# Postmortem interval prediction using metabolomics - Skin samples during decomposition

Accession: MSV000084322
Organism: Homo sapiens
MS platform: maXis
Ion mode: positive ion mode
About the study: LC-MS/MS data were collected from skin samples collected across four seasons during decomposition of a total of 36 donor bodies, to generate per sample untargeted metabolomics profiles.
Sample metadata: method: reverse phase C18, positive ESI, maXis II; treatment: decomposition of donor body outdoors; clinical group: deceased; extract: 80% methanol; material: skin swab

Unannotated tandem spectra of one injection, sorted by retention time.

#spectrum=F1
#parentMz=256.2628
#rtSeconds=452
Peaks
256.262(100%)
239.133(8%)
237.211(28%)
237.089(17%)
224.215(16%)
219.205(16%)
219.186(15%)
215.154(5%)
93.069(19%)

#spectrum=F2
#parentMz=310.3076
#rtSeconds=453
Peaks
310.308(100%)
308.297(21%)
291.195(6%)
284.112(6%)
256.267(5%)
237.237(9%)
212.201(7%)
209.146(5%)
197.097(6%)
189.099(5%)
184.169(8%)
179.079(6%)
142.096(6%)
107.077(7%)

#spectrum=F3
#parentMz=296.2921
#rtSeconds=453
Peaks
296.290(100%)
279.275(11%)
279.231(24%)
278.218(9%)
277.211(20%)
257.246(20%)
189.111(27%)
184.175(10%)
167.146(14%)
161.131(10%)
139.135(11%)
135.124(13%)
111.121(16%)
95.089(13%)

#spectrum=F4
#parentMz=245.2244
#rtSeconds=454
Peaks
245.226(100%)
206.097(8%)
203.127(7%)
176.148(3%)
163.141(11%)
162.137(6%)
161.133(8%)
152.156(7%)
131.082(7%)
125.096(2%)
124.088(20%)
119.090(9%)
93.055(14%)

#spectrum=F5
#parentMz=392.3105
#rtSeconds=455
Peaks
392.306(100%)
390.350(17%)
390.313(21%)
390.267(9%)
377.309(11%)
372.291(12%)
303.224(15%)
302.181(8%)
275.193(8%)
249.181(8%)
111.121(9%)
109.090(9%)
95.051(9%)
93.074(8%)

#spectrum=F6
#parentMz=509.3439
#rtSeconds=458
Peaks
509.338(100%)
507.336(41%)
507.247(7%)
506.416(7%)
506.324(10%)
493.353(7%)
295.229(9%)
229.141(7%)
228.240(9%)
225.131(7%)
210.160(7%)
197.166(7%)
141.088(7%)
132.106(7%)

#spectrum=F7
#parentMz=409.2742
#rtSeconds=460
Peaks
409.276(100%)
392.281(12%)
391.302(27%)
323.294(16%)
299.261(11%)
295.231(11%)
275.203(14%)
251.208(12%)
228.170(11%)
183.114(11%)
155.087(11%)
129.093(100%)
128.109(13%)
84.084(14%)

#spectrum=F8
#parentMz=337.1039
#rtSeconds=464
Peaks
337.103(100%)
335.276(2%)
263.301(1%)
263.233(4%)
221.116(1%)
215.150(1%)
195.097(1%)
190.054(1%)
175.149(1%)
170.125(1%)
145.071(1%)
123.115(1%)
100.045(1%)
97.098(2%)

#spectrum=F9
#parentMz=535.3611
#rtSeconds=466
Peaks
535.360(100%)
533.388(30%)
533.346(75%)
532.427(8%)
532.378(10%)
517.384(7%)
271.178(8%)
263.238(7%)
224.197(7%)
223.125(7%)
221.060(6%)
197.075(9%)
195.066(7%)
177.161(7%)

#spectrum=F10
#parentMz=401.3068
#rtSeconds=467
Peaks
401.301(23%)
399.305(14%)
353.250(3%)
297.256(3%)
237.163(3%)
211.155(3%)
139.061(7%)
138.069(6%)
138.048(3%)
137.062(100%)
123.114(4%)
119.053(57%)
119.015(4%)
98.104(3%)

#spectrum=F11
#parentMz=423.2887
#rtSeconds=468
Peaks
423.288(100%)
421.343(5%)
367.190(5%)
352.315(4%)
337.274(9%)
337.218(5%)
296.194(4%)
199.008(4%)
180.984(6%)
158.116(5%)
151.099(5%)
133.106(5%)
132.105(6%)
129.089(8%)

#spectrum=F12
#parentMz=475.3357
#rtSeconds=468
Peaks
475.335(100%)
473.321(14%)
456.381(57%)
455.375(66%)
314.261(11%)
313.277(39%)
297.269(12%)
239.222(21%)
217.147(47%)
217.109(16%)
196.106(24%)
195.098(95%)
195.053(13%)
127.077(14%)

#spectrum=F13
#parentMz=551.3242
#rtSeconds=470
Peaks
551.318(100%)
549.372(71%)
548.398(10%)
548.358(9%)
532.396(4%)
531.402(6%)
495.255(4%)
477.256(8%)
449.251(5%)
293.213(9%)
283.270(4%)
265.230(5%)
211.097(5%)
196.136(4%)

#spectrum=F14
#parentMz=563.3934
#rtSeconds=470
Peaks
561.394(36%)
561.360(40%)
560.435(40%)
560.362(40%)
409.250(28%)
298.141(23%)
283.266(40%)
267.152(62%)
265.239(34%)
251.126(25%)
251.106(26%)
207.134(100%)
207.098(25%)
95.086(23%)

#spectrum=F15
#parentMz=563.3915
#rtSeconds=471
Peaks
561.409(80%)
560.402(33%)
337.265(32%)
306.199(31%)
298.134(40%)
293.210(49%)
291.194(28%)
267.154(33%)
251.134(30%)
208.137(39%)
207.135(99%)
207.097(100%)
163.111(31%)
93.071(39%)

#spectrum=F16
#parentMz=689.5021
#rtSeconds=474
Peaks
689.500(100%)
687.482(52%)
687.373(7%)
686.510(6%)
686.469(9%)
377.263(5%)
372.326(20%)
365.139(7%)
349.169(5%)
338.114(21%)
338.079(8%)
337.104(37%)
335.200(7%)
114.066(10%)

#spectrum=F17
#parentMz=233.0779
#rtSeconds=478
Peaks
233.077(100%)
200.057(6%)

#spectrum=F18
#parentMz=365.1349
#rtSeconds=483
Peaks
365.135(100%)
363.286(16%)
349.334(2%)
321.275(1%)
250.095(1%)
245.227(1%)
243.098(2%)
197.126(1%)
189.834(1%)
183.063(1%)
149.135(2%)
147.115(1%)
123.120(1%)
101.079(1%)

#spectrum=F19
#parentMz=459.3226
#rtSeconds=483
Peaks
459.322(100%)
457.358(2%)
457.293(4%)
444.301(2%)
429.272(3%)
429.220(3%)
400.323(2%)
369.357(2%)
303.231(15%)
295.792(2%)
264.172(2%)
182.075(2%)
181.084(2%)
163.106(2%)

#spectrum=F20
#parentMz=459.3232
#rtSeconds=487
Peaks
459.322(100%)
457.378(35%)
457.348(23%)
443.230(21%)
348.330(24%)
339.254(23%)
303.225(24%)
298.281(29%)
297.274(38%)
283.198(22%)
241.184(20%)
189.169(22%)
175.114(29%)
97.098(24%)

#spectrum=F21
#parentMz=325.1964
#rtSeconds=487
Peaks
325.192(100%)
323.289(7%)
323.221(9%)
291.168(6%)
287.259(8%)
284.131(8%)
269.140(9%)
266.251(6%)
265.249(8%)
208.175(5%)
186.149(7%)
171.111(9%)
123.107(8%)
95.085(12%)

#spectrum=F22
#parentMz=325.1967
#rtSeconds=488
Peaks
325.195(100%)
323.298(13%)
323.170(7%)
285.277(16%)
285.240(7%)
285.218(6%)
269.128(7%)
267.269(15%)
256.257(13%)
252.091(6%)
238.094(7%)
229.148(6%)
133.097(9%)
131.087(12%)

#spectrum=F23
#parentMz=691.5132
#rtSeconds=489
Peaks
691.512(100%)
689.491(43%)
689.393(6%)
688.475(8%)
688.432(7%)
621.429(3%)
409.252(6%)
409.233(4%)
365.148(4%)
353.232(4%)
351.208(3%)
295.225(3%)
277.221(4%)
175.129(4%)

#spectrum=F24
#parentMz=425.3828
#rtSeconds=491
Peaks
425.379(100%)
423.352(22%)
423.310(35%)
407.366(22%)
407.328(28%)
271.232(25%)
205.194(28%)
203.171(37%)
191.180(20%)
180.994(42%)
180.975(24%)
177.158(48%)
137.131(23%)
111.113(24%)

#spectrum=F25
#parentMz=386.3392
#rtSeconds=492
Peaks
386.336(100%)
348.309(4%)
330.161(3%)
327.331(3%)
326.338(8%)
267.252(3%)
225.144(4%)
184.138(3%)
123.104(3%)
122.923(3%)
122.097(16%)
122.062(3%)
105.067(23%)
97.057(4%)

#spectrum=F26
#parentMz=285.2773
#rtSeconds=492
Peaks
285.275(100%)
283.261(6%)
229.207(13%)
214.195(6%)
163.153(11%)
155.153(4%)
150.136(4%)
139.117(10%)
125.099(13%)
83.090(3%)

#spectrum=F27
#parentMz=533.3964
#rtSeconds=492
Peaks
531.402(100%)
531.343(39%)
530.436(24%)
530.386(53%)
516.409(26%)
492.369(34%)
337.207(20%)
321.281(31%)
256.194(21%)
254.161(23%)
253.167(40%)
216.058(22%)
195.061(20%)
139.098(22%)

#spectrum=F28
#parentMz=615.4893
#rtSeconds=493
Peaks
615.492(100%)
613.462(16%)
337.255(7%)
337.232(6%)
335.222(8%)
321.249(6%)
317.217(4%)
301.205(5%)
243.203(4%)
239.175(5%)
205.195(4%)
173.120(4%)
173.080(4%)
93.073(4%)

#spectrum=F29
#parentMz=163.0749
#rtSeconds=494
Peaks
163.269(5%)
163.106(10%)
163.075(100%)
162.534(5%)

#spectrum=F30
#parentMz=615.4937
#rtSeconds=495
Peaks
615.485(100%)
613.481(10%)
613.444(8%)
613.401(7%)
598.494(7%)
597.481(6%)
503.412(7%)
335.223(8%)
334.230(7%)
320.233(6%)
319.233(9%)
291.199(6%)
227.167(6%)
189.172(6%)

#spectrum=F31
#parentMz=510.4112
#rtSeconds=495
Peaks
508.479(21%)
508.434(39%)
508.361(53%)
324.296(40%)
323.297(76%)
244.190(26%)
229.147(36%)
228.162(69%)
220.127(22%)
171.106(25%)
170.113(100%)
153.135(35%)
111.118(21%)
110.100(39%)

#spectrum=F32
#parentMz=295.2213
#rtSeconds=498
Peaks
295.220(42%)
277.218(100%)
251.222(34%)
193.159(33%)
179.147(32%)
151.113(29%)
125.089(26%)
119.090(23%)
109.106(32%)
97.106(46%)
97.089(27%)
95.076(29%)
94.069(23%)
91.053(22%)

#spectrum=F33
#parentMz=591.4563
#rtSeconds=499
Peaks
591.454(100%)
589.484(21%)
589.441(33%)
589.347(7%)
336.217(12%)
335.215(16%)
325.298(6%)
309.202(9%)
307.187(9%)
306.207(8%)
295.224(15%)
288.166(8%)
277.211(10%)
119.085(8%)

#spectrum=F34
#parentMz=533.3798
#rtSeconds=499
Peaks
533.374(100%)
531.412(42%)
531.368(44%)
517.425(14%)
323.279(15%)
321.230(15%)
295.241(13%)
278.208(16%)
277.212(44%)
255.169(14%)
230.161(14%)
224.196(13%)
220.145(15%)
190.085(14%)

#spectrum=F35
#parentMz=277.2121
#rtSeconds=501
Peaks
277.216(100%)
274.342(5%)
249.219(11%)
234.149(15%)
233.132(15%)
199.149(15%)
177.129(10%)
163.115(17%)
149.125(15%)
119.092(19%)
113.126(10%)
95.083(17%)

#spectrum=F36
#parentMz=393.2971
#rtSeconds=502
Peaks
393.295(100%)
391.212(4%)
294.265(7%)
281.145(5%)
279.151(17%)
278.212(5%)
256.232(5%)
195.045(4%)
168.037(9%)
167.033(38%)
149.025(57%)
148.978(5%)
133.105(6%)
113.136(15%)

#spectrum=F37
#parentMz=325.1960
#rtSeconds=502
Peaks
325.193(100%)
323.281(7%)
307.297(8%)
289.286(8%)
289.185(11%)
277.220(11%)
270.263(8%)
256.233(9%)
249.141(7%)
211.224(8%)
177.155(9%)
139.071(9%)
97.095(7%)
95.090(8%)

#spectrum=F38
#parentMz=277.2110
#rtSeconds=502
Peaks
277.214(100%)
260.228(8%)
221.141(19%)
207.133(20%)
195.139(19%)
167.104(15%)
164.112(9%)
161.135(14%)
149.129(18%)
147.110(12%)
127.114(19%)
109.063(16%)
95.093(27%)

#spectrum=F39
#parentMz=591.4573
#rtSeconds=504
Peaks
591.455(100%)
589.429(31%)
336.205(7%)
335.218(29%)
335.178(8%)
310.304(9%)
307.212(11%)
306.211(31%)
295.227(13%)
292.200(6%)
288.198(10%)
279.236(9%)
277.217(8%)
171.096(8%)

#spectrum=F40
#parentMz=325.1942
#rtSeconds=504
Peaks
325.196(100%)
323.301(20%)
323.095(9%)
308.319(11%)
307.153(7%)
283.265(8%)
256.271(17%)
256.236(6%)
236.143(7%)
199.158(12%)
175.069(7%)
172.147(9%)
99.118(9%)
97.078(9%)

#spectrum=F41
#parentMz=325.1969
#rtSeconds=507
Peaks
325.195(100%)
323.295(12%)
322.666(7%)
280.252(4%)
279.230(4%)
270.127(5%)
269.142(10%)
267.127(9%)
256.266(16%)
237.224(5%)
211.151(6%)
183.094(4%)
163.143(7%)
89.075(7%)

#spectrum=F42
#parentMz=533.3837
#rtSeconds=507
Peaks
533.391(100%)
531.438(8%)
531.369(29%)
531.338(18%)
518.422(10%)
517.429(7%)
361.291(8%)
322.206(6%)
263.249(7%)
261.229(9%)
253.178(13%)
222.172(6%)
195.045(8%)
171.120(7%)

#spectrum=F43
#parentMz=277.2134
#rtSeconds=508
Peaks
277.216(100%)
266.849(7%)
261.811(5%)
241.139(25%)
234.130(16%)
233.121(18%)
191.080(8%)
165.062(15%)
163.147(6%)
121.100(25%)
111.080(20%)
109.065(19%)
95.088(33%)

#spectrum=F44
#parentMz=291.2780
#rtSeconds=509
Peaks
291.277(100%)
215.132(25%)
149.093(11%)
107.083(17%)
95.053(29%)

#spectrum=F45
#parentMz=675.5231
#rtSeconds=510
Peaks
673.493(100%)
673.359(6%)
672.546(13%)
672.486(26%)
397.275(7%)
393.272(11%)
377.271(6%)
377.207(6%)
365.133(36%)
337.106(18%)
323.293(7%)
321.248(11%)
280.250(6%)
243.212(6%)

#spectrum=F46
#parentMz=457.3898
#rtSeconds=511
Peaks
455.339(21%)
439.359(18%)
403.240(9%)
315.288(9%)
298.286(36%)
297.276(100%)
297.184(17%)
211.077(14%)
202.150(27%)
201.147(88%)
189.122(12%)
182.115(9%)
120.080(10%)
95.079(10%)

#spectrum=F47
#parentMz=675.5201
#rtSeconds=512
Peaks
675.515(100%)
673.495(78%)
673.415(14%)
673.350(6%)
672.525(19%)
672.490(32%)
393.272(5%)
365.137(24%)
337.107(9%)
321.234(5%)
319.223(6%)
309.249(4%)
277.125(4%)
191.109(4%)

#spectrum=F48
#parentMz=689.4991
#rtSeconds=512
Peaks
689.495(100%)
687.551(10%)
687.479(62%)
686.434(8%)
673.471(9%)
671.477(8%)
601.409(8%)
477.342(9%)
447.281(11%)
407.219(9%)
175.135(9%)
157.119(12%)
117.093(13%)
114.069(12%)

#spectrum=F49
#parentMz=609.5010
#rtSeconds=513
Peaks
607.458(55%)
592.494(44%)
592.449(37%)
591.494(50%)
589.486(42%)
353.267(100%)
335.259(42%)
313.278(43%)
313.247(35%)
297.278(48%)
278.221(38%)
277.214(88%)
229.141(54%)
213.151(46%)

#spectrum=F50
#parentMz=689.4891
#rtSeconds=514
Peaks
689.492(100%)
687.470(39%)
687.407(15%)
686.502(15%)
669.478(8%)
560.366(9%)
559.349(11%)
409.252(8%)
240.148(8%)
211.051(9%)
175.127(16%)
175.095(9%)
117.091(17%)
115.074(11%)

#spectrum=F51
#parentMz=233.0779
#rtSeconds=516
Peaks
233.079(100%)
233.028(15%)
231.711(3%)

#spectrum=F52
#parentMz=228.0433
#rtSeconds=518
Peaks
228.043(100%)
209.189(21%)
209.151(26%)
191.146(9%)
120.027(5%)
111.038(4%)
103.038(17%)

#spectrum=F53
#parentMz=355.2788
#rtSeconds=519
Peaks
353.362(100%)
353.251(26%)
332.316(7%)
313.292(17%)
237.157(11%)
230.139(15%)
149.130(11%)
107.973(16%)
83.089(17%)
82.070(17%)

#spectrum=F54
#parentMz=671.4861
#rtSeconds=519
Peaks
671.480(100%)
669.468(11%)
668.457(5%)
616.514(5%)
616.471(5%)
489.880(5%)
393.268(5%)
391.258(6%)
378.313(4%)
353.290(5%)
339.293(7%)
335.211(8%)
237.180(5%)
215.134(5%)

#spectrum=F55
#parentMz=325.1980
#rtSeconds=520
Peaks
325.196(100%)
323.302(8%)
323.274(5%)
323.101(4%)
277.248(5%)
263.247(4%)
256.266(10%)
245.194(6%)
216.183(8%)
205.108(6%)
189.166(6%)
173.991(9%)
137.005(8%)
107.086(9%)

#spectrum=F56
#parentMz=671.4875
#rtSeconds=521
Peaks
671.486(100%)
669.523(12%)
669.476(17%)
633.513(16%)
615.483(6%)
390.267(9%)
369.232(6%)
340.291(8%)
337.276(8%)
303.235(12%)
279.227(14%)
267.143(6%)
261.202(7%)
161.095(11%)

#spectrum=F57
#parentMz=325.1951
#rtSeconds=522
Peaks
323.300(62%)
307.283(77%)
305.281(100%)
305.250(56%)
269.142(30%)
263.208(45%)
213.046(63%)
211.080(49%)
99.048(27%)

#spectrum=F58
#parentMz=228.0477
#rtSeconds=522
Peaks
226.176(74%)
212.095(88%)
191.140(74%)
181.116(100%)
171.160(76%)
167.123(35%)
149.029(92%)

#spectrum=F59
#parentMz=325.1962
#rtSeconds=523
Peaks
323.297(100%)
323.187(31%)
307.251(88%)
286.175(53%)
269.132(43%)
256.256(45%)
247.226(48%)
109.087(50%)

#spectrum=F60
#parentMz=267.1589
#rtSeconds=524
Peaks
267.156(100%)
251.214(13%)
249.157(16%)
228.042(14%)
221.154(5%)
95.083(14%)

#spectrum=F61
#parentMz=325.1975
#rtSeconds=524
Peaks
323.292(67%)
277.257(45%)
269.109(54%)
260.213(52%)
256.265(58%)
223.135(64%)
211.102(92%)
209.122(19%)
205.164(74%)
182.186(45%)
143.103(100%)
136.996(67%)

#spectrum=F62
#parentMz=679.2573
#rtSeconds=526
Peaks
677.504(21%)
676.524(42%)
676.444(15%)
675.518(14%)
663.447(27%)
663.403(9%)
607.367(9%)
587.453(13%)
551.329(14%)
495.271(9%)
366.139(29%)
365.135(100%)
338.108(17%)
337.103(38%)

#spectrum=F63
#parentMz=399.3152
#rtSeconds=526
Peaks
399.312(100%)
397.290(21%)
380.286(6%)
339.328(20%)
85.100(17%)

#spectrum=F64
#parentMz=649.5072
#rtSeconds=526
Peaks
647.482(91%)
647.364(11%)
646.464(7%)
632.499(8%)
631.499(10%)
535.385(6%)
393.273(6%)
369.260(9%)
353.256(8%)
338.106(16%)
337.105(100%)
335.274(6%)
323.289(12%)
279.234(7%)

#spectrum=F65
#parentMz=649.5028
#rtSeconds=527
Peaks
649.496(49%)
647.487(100%)
646.516(7%)
646.466(11%)
633.512(8%)
632.472(7%)
631.485(7%)
615.503(10%)
353.267(11%)
339.291(9%)
338.107(21%)
338.077(9%)
337.106(55%)
179.144(7%)

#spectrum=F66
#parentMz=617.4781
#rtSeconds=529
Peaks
617.475(100%)
615.478(15%)
615.406(11%)
614.450(5%)
337.277(8%)
337.228(5%)
336.220(10%)
335.217(20%)
335.168(5%)
323.303(6%)
321.279(6%)
295.236(5%)
191.178(5%)
149.135(5%)

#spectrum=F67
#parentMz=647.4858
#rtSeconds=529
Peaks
647.484(100%)
645.494(30%)
629.495(7%)
627.517(6%)
523.365(7%)
391.232(5%)
352.258(5%)
339.281(8%)
337.274(8%)
337.103(39%)
337.067(5%)
308.232(6%)
291.193(8%)
248.199(5%)

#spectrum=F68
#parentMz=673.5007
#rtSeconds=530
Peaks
673.504(100%)
671.487(13%)
671.391(2%)
670.451(2%)
617.510(4%)
353.244(1%)
339.284(2%)
337.279(2%)
335.226(3%)
298.255(1%)
295.237(1%)
279.234(2%)
264.237(2%)
171.118(2%)

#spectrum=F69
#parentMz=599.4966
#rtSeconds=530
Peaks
599.495(100%)
597.458(18%)
597.418(17%)
579.489(14%)
563.418(17%)
545.450(18%)
325.188(13%)
317.189(14%)
315.302(15%)
297.244(16%)
297.217(13%)
199.149(13%)
173.132(13%)
100.076(12%)

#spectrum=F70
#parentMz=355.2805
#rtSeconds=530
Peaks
355.277(100%)
353.360(47%)
353.330(18%)
353.261(20%)
353.219(13%)
285.298(14%)
284.300(22%)
279.160(11%)
277.189(16%)
276.802(11%)
255.125(12%)
255.078(18%)
241.143(19%)
161.137(19%)

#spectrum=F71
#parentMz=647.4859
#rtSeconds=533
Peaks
647.480(100%)
645.536(8%)
645.497(10%)
645.401(5%)
633.511(3%)
375.088(3%)
371.255(3%)
364.319(4%)
351.208(4%)
337.098(17%)
335.207(9%)
294.236(4%)
277.208(4%)
192.138(3%)

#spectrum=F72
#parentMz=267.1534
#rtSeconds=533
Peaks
267.153(100%)
155.120(28%)

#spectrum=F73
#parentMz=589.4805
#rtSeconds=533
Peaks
589.485(100%)
587.498(11%)
571.481(15%)
322.285(9%)
321.278(14%)
317.287(10%)
297.244(8%)
295.266(19%)
293.199(20%)
290.193(9%)
262.233(8%)
261.218(12%)
247.141(9%)
97.058(11%)

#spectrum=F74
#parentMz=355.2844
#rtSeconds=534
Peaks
353.358(100%)
353.315(37%)
353.245(33%)
338.189(26%)
336.265(40%)
335.256(33%)
331.308(45%)
311.152(40%)
284.294(27%)
222.054(41%)
214.158(33%)
199.166(46%)
194.184(40%)
77.046(43%)

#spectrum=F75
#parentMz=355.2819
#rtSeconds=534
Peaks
353.361(70%)
353.273(51%)
335.253(44%)
285.257(53%)
284.297(70%)
284.270(100%)
281.213(56%)
263.228(69%)
237.145(43%)
228.208(86%)
223.107(69%)
213.172(70%)
161.118(43%)
158.157(54%)

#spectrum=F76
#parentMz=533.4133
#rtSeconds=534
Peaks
533.412(100%)
531.414(17%)
531.376(37%)
515.334(13%)
278.168(19%)
277.209(39%)
277.166(13%)
271.237(17%)
250.199(12%)
231.201(11%)
213.168(15%)
149.133(18%)
95.088(12%)
93.058(15%)

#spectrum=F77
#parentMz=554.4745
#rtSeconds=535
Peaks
554.472(100%)
477.391(26%)
340.269(43%)
339.118(26%)
316.255(45%)
299.237(39%)
298.284(37%)
298.246(43%)
297.281(57%)
269.247(28%)
261.216(36%)
241.195(42%)
240.197(58%)
141.132(28%)

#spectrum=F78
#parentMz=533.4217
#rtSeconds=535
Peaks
531.397(100%)
531.347(77%)
515.392(28%)
477.381(30%)
361.273(30%)
279.268(27%)
278.192(32%)
277.220(60%)
266.169(35%)
251.194(30%)
249.120(26%)
185.153(44%)
154.115(26%)
100.078(34%)

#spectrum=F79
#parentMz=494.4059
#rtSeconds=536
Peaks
494.400(41%)
477.397(9%)
476.421(18%)
475.347(12%)
265.254(11%)
256.201(19%)
239.175(18%)
238.178(100%)
213.185(26%)
210.188(11%)
182.120(16%)
165.116(11%)
109.101(13%)
98.984(11%)

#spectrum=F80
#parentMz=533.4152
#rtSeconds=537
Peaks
533.421(100%)
531.402(23%)
531.371(26%)
515.383(16%)
323.150(14%)
277.210(29%)
251.203(14%)
236.240(16%)
193.103(26%)
177.154(18%)
163.103(16%)
161.133(24%)
157.090(19%)
117.076(14%)

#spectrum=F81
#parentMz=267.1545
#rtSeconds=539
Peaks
267.152(100%)
265.232(13%)
251.163(8%)
231.132(13%)
185.117(16%)

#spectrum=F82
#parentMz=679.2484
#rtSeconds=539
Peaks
677.530(10%)
677.484(9%)
676.526(19%)
676.449(5%)
675.514(10%)
675.455(4%)
495.260(5%)
366.140(22%)
365.139(100%)
365.065(11%)
338.110(6%)
337.102(31%)
279.226(5%)
159.103(6%)

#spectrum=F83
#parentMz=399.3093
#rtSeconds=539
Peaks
397.347(38%)
379.310(48%)
369.291(43%)
367.213(67%)
341.308(36%)
338.338(47%)
329.237(30%)
300.158(48%)
229.118(25%)
218.855(31%)
142.117(56%)
136.071(78%)
129.074(100%)
81.074(55%)

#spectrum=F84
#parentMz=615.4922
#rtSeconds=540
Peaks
615.490(100%)
613.456(19%)
597.517(21%)
461.309(15%)
335.238(19%)
321.282(23%)
319.202(16%)
295.227(17%)
289.220(16%)
219.191(17%)
199.085(17%)
188.073(15%)
152.110(14%)
125.083(16%)

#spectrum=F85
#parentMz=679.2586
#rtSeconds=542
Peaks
677.543(37%)
677.488(21%)
677.427(16%)
676.559(12%)
676.516(36%)
675.516(9%)
425.265(11%)
367.151(10%)
366.141(30%)
365.126(100%)
365.058(19%)
338.106(22%)
337.105(86%)
263.227(8%)

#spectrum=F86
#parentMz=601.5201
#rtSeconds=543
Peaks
601.512(100%)
599.472(28%)
427.381(5%)
377.295(5%)
366.143(10%)
365.133(12%)
337.281(5%)
317.214(7%)
303.272(6%)
285.242(5%)
279.167(5%)
250.194(8%)
227.184(5%)
95.086(7%)

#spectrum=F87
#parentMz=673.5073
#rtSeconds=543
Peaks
673.503(100%)
671.488(58%)
671.418(21%)
656.505(9%)
620.594(9%)
391.245(17%)
351.242(9%)
339.274(14%)
335.202(15%)
333.262(9%)
323.285(9%)
306.177(10%)
283.260(12%)
213.150(12%)

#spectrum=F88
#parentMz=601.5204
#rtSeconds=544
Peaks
601.516(100%)
599.473(23%)
548.466(12%)
547.481(21%)
365.138(18%)
351.257(10%)
337.266(12%)
321.230(10%)
317.170(14%)
285.249(18%)
285.227(10%)
183.132(10%)
121.099(9%)
97.105(11%)

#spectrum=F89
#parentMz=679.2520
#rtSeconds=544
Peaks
677.583(6%)
677.527(20%)
677.459(5%)
676.517(29%)
676.452(5%)
367.137(8%)
366.143(18%)
366.082(5%)
365.136(100%)
338.107(12%)
337.106(30%)
284.262(4%)
180.166(4%)
125.081(6%)

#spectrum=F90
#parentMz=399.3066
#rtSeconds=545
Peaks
399.310(100%)
397.369(7%)
397.298(11%)
218.190(9%)
145.104(4%)

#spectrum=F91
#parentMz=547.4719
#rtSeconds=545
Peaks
547.475(100%)
545.467(14%)
545.383(10%)
545.358(12%)
383.284(8%)
375.104(8%)
337.097(16%)
291.193(13%)
286.251(8%)
277.217(7%)
265.183(8%)
251.210(7%)
211.199(9%)
123.124(9%)
